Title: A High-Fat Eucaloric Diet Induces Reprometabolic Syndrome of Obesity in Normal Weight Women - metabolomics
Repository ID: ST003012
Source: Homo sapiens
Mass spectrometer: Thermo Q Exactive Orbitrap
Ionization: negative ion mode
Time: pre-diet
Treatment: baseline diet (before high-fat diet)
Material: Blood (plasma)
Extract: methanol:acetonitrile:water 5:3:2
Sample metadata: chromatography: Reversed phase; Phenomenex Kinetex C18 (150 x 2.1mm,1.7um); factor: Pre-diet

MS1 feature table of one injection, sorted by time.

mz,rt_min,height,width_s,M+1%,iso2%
241.084,4.05,3.6e4,9,-,-
243.100,4.05,3.6e4,8,-,-
246.100,4.05,3.6e4,12,-,-
116.934,4.05,3.5e4,17,-,-
131.035,4.06,3.8e5,10,-,-
175.062,4.06,2.8e5,10,-,-
162.066,4.06,2.7e5,10,-,-
133.040,4.06,2.1e5,13,-,-
189.078,4.06,2.0e5,10,-,-
139.050,4.06,2.0e5,23,-,-
164.046,4.06,2.0e5,22,-,-
160.051,4.06,2.0e5,13,-,-
187.062,4.06,1.9e5,10,-,-
161.046,4.06,1.9e5,10,-,-
202.073,4.06,1.3e5,10,-,-
173.046,4.06,1.3e5,12,-,-
174.066,4.06,1.2e5,3,-,-
214.073,4.06,1.0e5,8,-,-
228.089,4.06,8.0e4,10,-,-
172.051,4.06,7.4e4,10,-,-
66.008,4.06,6.9e4,17,-,-
147.055,4.06,6.9e4,13,-,-
200.057,4.06,6.6e4,3,-,-
176.057,4.06,6.6e4,8,-,-
126.066,4.06,5.9e4,13,-,-
203.057,4.06,5.8e4,13,-,-
153.066,4.06,5.6e4,15,-,-
108.044,4.06,5.4e4,14,-,-
113.071,4.06,5.2e4,12,-,-
219.088,4.06,5.2e4,10,-,-
96.975,4.06,5.1e4,15,-,-
230.105,4.06,5.0e4,8,-,-
165.041,4.06,5.0e4,18,-,-
215.093,4.06,4.7e4,10,-,-
218.104,4.06,4.7e4,8,-,-
232.084,4.06,4.6e4,10,-,-
211.073,4.06,4.4e4,6,-,-
242.911,4.06,4.1e4,17,-,-
96.044,4.06,4.1e4,19,-,-
229.084,4.06,4.0e4,5,-,-
206.068,4.06,3.9e4,2,-,-
129.045,4.06,3.8e4,12,-,-
213.078,4.06,3.8e4,11,-,-
224.094,4.06,3.7e4,2,-,-
170.046,4.06,3.6e4,10,-,-
150.889,4.06,3.5e4,10,-,-
77.013,4.06,3.5e4,17,-,-
272.939,4.06,3.3e4,10,-,-
195.088,4.06,3.3e4,13,-,-
201.089,4.06,3.2e4,4,-,-
213.935,4.06,3.2e4,10,-,-
114.055,4.06,3.2e4,6,-,-
212.057,4.06,3.1e4,2,-,-
204.077,4.06,3.1e4,4,-,-
108.038,4.06,3.0e4,6,-,-
217.084,4.06,2.8e4,2,-,-
243.909,4.06,2.8e5,19,-,-
135.894,4.06,2.5e5,13,-,-
196.885,4.06,2.2e5,13,-,-
240.933,4.06,1.8e5,27,-,-
116.932,4.06,1.5e5,11,-,-
316.779,4.06,1.5e5,7,-,-
132.899,4.06,1.2e5,15,-,-
218.852,4.06,1.0e5,11,-,-
174.991,4.06,1.0e5,32,-,-
197.903,4.06,8.8e4,14,-,-
336.796,4.06,7.9e4,17,-,-
117.066,4.06,6.0e4,33,-,-
290.894,4.06,4.9e4,22,-,-
123.038,4.06,4.6e4,17,-,-
242.930,4.06,4.5e4,21,-,-
258.923,4.06,4.2e4,11,-,-
146.046,4.06,3.9e4,10,-,-
276.879,4.06,3.9e4,16,-,-
230.909,4.06,3.5e4,10,-,-
154.974,4.06,3.5e4,13,-,-
206.961,4.06,3.3e4,4,-,-
234.820,4.06,2.9e4,3,-,-
217.854,4.07,3.7e5,10,-,-
214.859,4.07,1.8e5,10,-,-
200.858,4.07,1.6e5,8,-,-
155.035,4.07,6.5e4,9,-,-
317.779,4.07,5.4e4,6,-,-
226.073,4.07,3.8e4,10,-,-
176.894,4.07,3.4e4,14,-,-
241.933,4.07,3.2e4,10,-,-
182.961,4.07,3.2e4,6,-,-
157.005,4.07,2.7e4,8,-,-
178.073,4.08,3.6e4,12,-,-
179.093,4.08,3.4e4,11,-,-
256.927,4.09,7.7e4,14,-,-
147.030,4.09,6.4e4,13,-,-
220.084,4.09,4.0e4,13,-,-
274.884,4.10,8.3e4,13,-,-
338.795,4.11,1.4e5,17,-,-
292.837,4.11,1.3e5,8,-,-
196.894,4.11,9.8e4,13,-,-
288.899,4.11,7.6e4,13,-,-
204.904,4.11,5.3e4,23,-,-
199.850,4.11,4.7e4,11,-,-
